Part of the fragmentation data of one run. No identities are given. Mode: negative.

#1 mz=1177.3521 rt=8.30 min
628.154:12 632.111:12 811.190:12 994.258:46 994.289:35 994.325:58 995.282:12 1132.272:12 1177.346:100

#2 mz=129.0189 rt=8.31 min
78.958:100

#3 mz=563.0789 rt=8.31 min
59.017:33 78.960:100 95.961:3 96.970:5 122.984:5 168.043:26 282.039:9 380.012:25

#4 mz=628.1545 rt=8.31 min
78.960:16 96.970:4 122.988:12 168.039:20 202.949:100 248.005:8 261.998:4 262.021:53 282.039:12 380.015:8 386.023:26 401.999:4 445.090:40

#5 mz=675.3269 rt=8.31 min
78.957:10 202.955:30 262.025:20 308.976:10 380.015:10 445.087:20 445.099:10 559.302:10 560.276:10 560.320:20 628.118:10 657.306:10 675.335:100

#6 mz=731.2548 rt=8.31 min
122.982:25 168.039:50 202.937:25 202.949:25 262.019:25 306.044:50 351.100:25 365.115:25 386.018:25 445.093:100 473.248:25 548.189:25 628.136:50 628.185:25 675.306:50 731.246:25

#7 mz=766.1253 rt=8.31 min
96.966:20 216.932:80 280.025:20 280.048:20 351.113:20 381.984:60 398.807:20 399.981:100 399.995:40 565.046:80 566.052:20 583.043:60 583.192:20 628.139:20

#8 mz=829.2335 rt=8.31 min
78.957:2 96.971:21 190.947:2 279.165:2 280.036:100 445.081:2 463.105:5 628.143:5 646.153:20 647.157:2 829.222:4

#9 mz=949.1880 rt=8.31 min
96.970:14 216.926:14 279.162:7 280.036:100 281.034:14 381.970:7 463.087:14 565.049:21 583.043:21 584.044:7 628.147:14 628.175:7 646.150:14 646.171:7 646.185:7 748.091:21 748.114:28 766.111:34 829.222:7 931.133:7 931.163:7 949.198:21

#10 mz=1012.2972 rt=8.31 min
96.971:9 280.034:20 463.102:6 583.067:3 628.175:15 646.168:45 647.136:3 647.161:6 766.088:3 811.222:23 811.262:3 812.191:3 826.570:3 829.226:100 829.307:3 830.181:3 830.214:9 830.234:3 830.258:3 994.232:3 994.276:6 1012.297:64

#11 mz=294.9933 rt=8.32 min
43.001:4 67.019:7 83.010:3 85.034:4 111.007:100 112.007:3 120.977:3 129.018:3 136.985:3 138.987:4 155.004:9 189.001:3 198.999:5

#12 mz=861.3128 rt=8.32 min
111.007:37 154.997:12 586.193:12 843.261:12 843.277:25 843.322:12 861.302:100

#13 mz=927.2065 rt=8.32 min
78.957:5 96.971:7 158.931:2 176.924:10 194.948:100 280.036:37 359.978:5 360.013:12 378.012:19 463.096:5 543.062:7 561.068:18 628.164:10 646.171:38 726.137:12 744.153:57 745.150:7 808.071:5 811.222:5 829.238:46 830.230:7 927.201:12

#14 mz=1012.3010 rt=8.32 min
78.958:5 96.968:9 280.034:44 380.015:3 445.099:3 463.090:7 628.136:18 646.164:59 647.182:3 746.097:3 811.206:28 812.227:3 827.240:3 829.230:100 830.193:3 830.234:7 994.276:3 1012.288:61

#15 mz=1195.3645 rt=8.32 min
96.971:2 194.944:2 280.034:5 445.084:2 463.090:2 628.147:3 628.189:2 646.135:3 646.168:9 811.202:3 829.186:3 829.226:13 830.201:3 994.294:23 995.273:3 1012.203:3 1012.284:55 1013.276:3 1013.308:5 1026.307:3 1177.361:3 1195.350:100

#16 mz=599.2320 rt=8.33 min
74.026:16 82.029:16 86.022:24 105.996:24 120.015:24 128.037:99 143.048:76 145.064:16 153.063:16 160.006:32 168.046:88 169.057:16 175.017:32 179.048:32 182.090:24 185.038:16 210.085:40 254.078:24 272.089:55 286.048:24 304.051:100 306.073:24

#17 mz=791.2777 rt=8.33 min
78.958:7 122.976:7 122.985:21 168.041:61 202.941:7 202.953:7 242.075:100 280.032:7 294.057:7 304.059:14 306.049:28 351.105:14 365.117:7 425.082:21 425.145:7 445.084:34 548.176:14 608.043:14 608.219:14 628.150:94 646.157:14 731.261:14

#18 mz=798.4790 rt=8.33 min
168.043:15 242.075:22 306.037:7 351.102:7 445.069:7 445.087:15 548.186:7 608.206:7 628.153:15 628.178:7 798.485:100

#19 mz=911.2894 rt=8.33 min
96.970:6 161.048:12 179.059:12 221.068:6 280.027:6 280.041:6 323.096:12 341.104:26 383.116:15 413.121:6 425.131:6 467.142:9 485.151:47 565.052:12 565.062:9 668.146:9 748.106:22 798.513:9 827.277:70 828.267:9 851.220:9 911.281:100

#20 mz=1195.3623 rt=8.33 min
280.036:7 467.136:4 485.142:5 628.150:4 811.194:4 811.226:9 827.265:5 829.238:9 829.270:4 869.266:5 911.234:4 911.260:4 911.306:4 929.303:4 929.338:4 994.289:14 994.325:7 1012.292:46 1097.238:4 1177.317:4 1191.592:4 1195.364:100

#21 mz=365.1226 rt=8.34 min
78.961:100 96.968:60 168.041:40 182.061:20

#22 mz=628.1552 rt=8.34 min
78.957:13 96.970:4 122.987:13 158.920:4 168.048:13 172.938:4 176.935:4 202.951:100 229.998:4 248.009:13 262.023:21 262.044:4 326.939:4 385.998:9 386.018:31 445.090:41 628.157:17

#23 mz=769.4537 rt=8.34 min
168.041:16 190.947:16 202.953:49 262.023:16 386.004:16 402.982:33 445.075:16 445.093:16 725.432:100 726.424:16 769.448:81

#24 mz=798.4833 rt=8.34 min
402.994:100 725.421:100

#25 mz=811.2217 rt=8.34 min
202.939:16 202.953:16 248.003:8 386.007:8 445.090:55 525.057:16 628.055:16 628.160:100 629.143:8 798.434:8 798.454:8 798.485:16 799.482:8

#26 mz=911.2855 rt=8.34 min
71.012:6 161.042:11 179.055:11 280.029:6 323.099:29 323.109:11 341.109:33 383.105:11 383.130:11 425.119:11 447.054:11 467.111:11 485.148:29 668.135:11 748.083:11 748.098:11 748.133:17 792.153:11 827.200:11 827.244:72 851.203:11 911.281:100

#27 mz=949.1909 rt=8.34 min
179.044:13 216.923:26 323.079:13 323.101:13 341.109:26 381.970:13 383.127:13 399.998:26 485.145:13 565.039:39 565.049:26 583.053:91 583.073:26 583.090:13 748.075:13 748.110:64 766.076:26 766.111:100 767.126:13 827.244:39 827.305:13 949.181:64

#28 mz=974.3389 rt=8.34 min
306.049:16 425.067:32 425.082:32 628.111:16 628.146:63 628.182:32 629.172:16 642.138:16 642.159:16 672.173:16 731.223:16 731.246:32 791.252:16 811.214:100 811.242:47 829.238:16 855.238:32 911.243:16 914.274:32 914.308:32 914.342:47 974.328:32

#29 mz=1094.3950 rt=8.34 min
628.146:7 811.202:7 851.211:22 931.168:7 1034.245:29 1034.290:37 1034.303:15 1034.335:7 1035.244:7 1094.382:100

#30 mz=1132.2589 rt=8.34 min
565.042:13 748.148:13 766.107:25 766.142:13 931.172:38 949.129:13 949.168:38 949.242:13 1094.354:13 1132.267:100

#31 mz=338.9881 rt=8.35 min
78.962:31 96.972:100 138.980:6 158.913:6 158.927:19 176.941:13 223.002:6 241.020:49 260.860:6 320.983:6

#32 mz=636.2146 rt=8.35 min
59.014:50 59.018:25 78.958:25 96.971:50 161.037:25 168.030:25 168.037:25 221.065:25 241.007:75 242.081:50 263.079:25 280.031:25 323.093:100 341.103:25 383.119:25 485.142:25 538.168:25

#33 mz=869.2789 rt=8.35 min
319.032:1 320.050:1 323.096:1 491.133:1 685.009:1 707.253:1 869.274:100

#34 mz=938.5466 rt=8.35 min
523.332:2 869.282:13 869.315:7 870.277:5 870.293:2 920.286:2 921.276:2 938.539:100

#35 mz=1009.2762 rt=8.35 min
826.032:9 826.125:9 911.196:9 938.531:38 939.564:9 1009.285:100

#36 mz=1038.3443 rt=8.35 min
280.017:2 306.049:2 473.416:2 628.164:2 744.141:2 811.173:2 811.221:2 830.245:2 842.097:2 855.225:5 855.258:5 864.095:2 919.251:5 937.227:2 937.287:12 937.304:5 938.247:2 938.518:2 940.077:2 946.918:2 992.460:2 1038.333:100

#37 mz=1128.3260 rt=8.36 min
911.272:1 911.297:1 929.251:1 929.286:1 1038.337:1 1110.308:1 1124.743:1 1128.317:100

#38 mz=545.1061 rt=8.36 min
59.009:10 78.961:19 89.024:10 90.027:10 96.970:39 161.042:10 178.944:10 178.971:100 179.053:10 198.919:39 242.946:19 280.017:10 312.943:10 341.111:10 362.047:10 381.975:10 515.209:10

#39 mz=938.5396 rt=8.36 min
178.967:5 935.601:5 936.569:5 938.539:100

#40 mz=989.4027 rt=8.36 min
194.946:20 806.091:20 911.259:20 929.286:20 938.509:40 938.561:100 953.159:20 985.218:20

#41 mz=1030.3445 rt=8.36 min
78.962:8 96.964:8 194.942:8 560.795:8 707.398:8 788.100:8 827.240:15 847.051:8 848.122:15 848.180:8 869.232:8 869.299:15 911.225:8 911.246:15 911.293:30 911.323:8 929.298:100 930.292:15 932.175:8 938.836:8 981.441:23 1030.343:15

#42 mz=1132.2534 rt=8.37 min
96.968:7 280.027:7 565.042:4 583.036:4 632.580:4 748.079:4 748.090:4 748.129:7 748.144:4 766.114:18 929.255:4 931.107:4 931.188:38 946.204:7 948.150:4 949.189:51 950.159:7 950.176:4 1072.233:4 1114.216:7 1114.286:7 1132.262:100

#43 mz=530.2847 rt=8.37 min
78.957:100 238.112:25 366.179:25 512.276:25

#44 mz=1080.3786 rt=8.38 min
78.963:3 178.973:3 194.934:3 194.946:6 280.034:3 988.290:3 1035.447:3 1048.528:3 1062.295:3 1080.375:100

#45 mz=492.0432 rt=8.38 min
78.962:11 96.971:17 111.002:6 128.033:6 176.931:6 210.998:100 308.974:28

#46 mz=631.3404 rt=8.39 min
78.960:20 128.035:20 168.043:40 210.994:20 269.980:20 271.098:20 331.163:20 344.887:20 384.165:20 428.213:60 447.982:20 540.191:20 569.309:80 570.292:20 587.302:100 613.321:40 613.373:20 629.334:20

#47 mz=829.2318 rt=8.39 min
78.961:2 96.971:16 190.951:2 280.034:100 445.072:2 463.099:20 628.164:6 631.327:3 646.157:27

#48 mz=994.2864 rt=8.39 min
96.967:10 190.949:5 194.946:5 280.032:56 445.081:10 463.111:10 628.058:5 628.139:28 628.164:15 628.189:5 646.160:15 646.189:10 708.120:10 752.147:5 811.094:10 811.126:10 811.214:100 812.214:10 829.234:10 896.188:5 991.141:5 994.280:67

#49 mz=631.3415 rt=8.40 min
168.044:16 170.030:16 204.992:16 242.937:16 265.057:31 273.163:16 384.181:48 384.203:16 425.093:16 428.213:63 448.080:16 458.265:16 498.259:16 542.286:31 569.302:79 587.319:100 588.307:16 613.300:31 613.317:31 613.338:31 629.348:16 629.404:16

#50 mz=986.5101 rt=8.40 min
176.927:26 194.944:26 241.053:26 265.061:26 338.971:26 425.073:26 620.002:26 631.313:26 631.337:100 631.358:26 803.102:26 803.934:26 804.081:26 888.075:26 888.138:26 888.180:50 973.679:26 977.462:26 977.488:26 977.660:26 977.686:26 982.899:50

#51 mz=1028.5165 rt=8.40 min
96.968:5 194.952:3 280.043:3 540.041:3 645.010:3 845.179:3 846.066:3 846.168:3 986.572:3 987.508:3 988.272:3 991.464:5 991.491:5 991.681:25 991.725:3 991.884:11 992.075:8 992.110:3 992.278:3 992.455:3 994.758:3 1028.522:100

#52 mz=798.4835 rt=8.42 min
168.045:6 683.445:6 798.478:100

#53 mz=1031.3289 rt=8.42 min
194.942:3 665.042:1 684.981:1 770.076:1 798.470:4 798.486:3 798.514:1 847.985:1 848.083:1 849.065:3 849.098:1 912.096:1 930.277:1 933.138:1 940.699:1 971.143:1 971.196:4 994.693:1 994.880:1 995.070:1 1028.046:1 1031.328:100

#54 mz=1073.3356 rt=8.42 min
179.055:2 194.937:2 323.091:2 341.096:2 413.127:2 467.148:2 485.146:5 503.139:5 503.152:7 575.161:2 629.176:2 629.207:2 647.168:7 647.197:12 648.191:2 989.276:5 989.303:14 990.298:5 1031.279:5 1031.306:7 1031.324:5 1073.339:100

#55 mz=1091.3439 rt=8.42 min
96.970:1 179.050:1 194.948:1 341.094:1 485.115:1 503.133:1 503.158:4 546.230:1 629.190:4 647.190:5 647.204:2 989.254:2 989.294:4 1031.306:45 1032.290:5 1032.330:6 1069.949:2 1073.339:50 1073.399:4 1074.343:8 1087.922:4 1091.359:100

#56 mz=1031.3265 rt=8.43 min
848.112:1 849.073:1 869.250:1 869.288:1 912.088:1 971.152:1 994.875:2 1028.091:2 1031.315:100

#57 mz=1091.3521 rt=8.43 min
485.139:2 503.161:1 647.193:3 971.161:1 989.334:7 1031.328:60 1032.321:11 1073.330:36 1074.325:4 1074.361:5 1087.926:1 1091.340:100

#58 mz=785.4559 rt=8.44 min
78.962:7 96.970:29 154.065:7 176.931:7 194.934:7 280.027:14 380.003:7 419.957:7 585.026:7 603.029:14 697.385:7 741.433:100 742.409:7 767.301:7 785.447:39

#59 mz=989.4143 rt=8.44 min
96.967:8 125.026:8 161.044:8 179.057:8 323.106:8 341.093:8 341.103:17 413.132:17 467.132:25 485.148:100 486.142:8 503.142:17 504.157:8 575.191:17 647.192:17 741.406:17 741.422:25 785.424:17 785.475:8 806.043:8 826.278:8 971.352:17

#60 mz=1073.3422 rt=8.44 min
96.982:1 161.049:3 179.059:2 194.950:2 323.088:2 341.096:2 413.121:2 467.138:2 485.123:2 485.151:6 503.157:3 503.176:2 575.167:2 629.167:2 629.213:3 647.203:6 890.023:2 989.310:33 989.429:2 990.305:3 1069.947:3 1073.342:100

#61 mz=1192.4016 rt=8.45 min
280.038:5 485.148:5 609.876:5 647.189:5 989.288:10 1031.286:5 1031.340:15 1072.210:5 1073.291:20 1073.342:10 1073.370:15 1074.318:5 1074.378:5 1091.319:77 1091.357:100 1092.299:5 1092.355:5 1092.383:10 1132.314:5 1133.274:10 1133.326:10 1192.406:10

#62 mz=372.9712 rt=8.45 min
59.012:50 59.018:50 78.958:100 111.008:100

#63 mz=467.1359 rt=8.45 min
74.024:33 89.023:33 113.023:100 125.015:33 125.024:100 161.055:67 175.019:33 179.044:33 236.063:33 296.046:33 304.056:33

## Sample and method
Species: Homo sapiens
Mass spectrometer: ABI Sciex 6600 TripleTOF
Sample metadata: material: Cultured cells; genotype: wild type; strain: PLC/PRF/5 (PLC) hepatocellular carcinoma cell line; chromatography: HILIC; ACQUITY UPLC BEH Amide (100 x 2.1mm,1.7um)
Study: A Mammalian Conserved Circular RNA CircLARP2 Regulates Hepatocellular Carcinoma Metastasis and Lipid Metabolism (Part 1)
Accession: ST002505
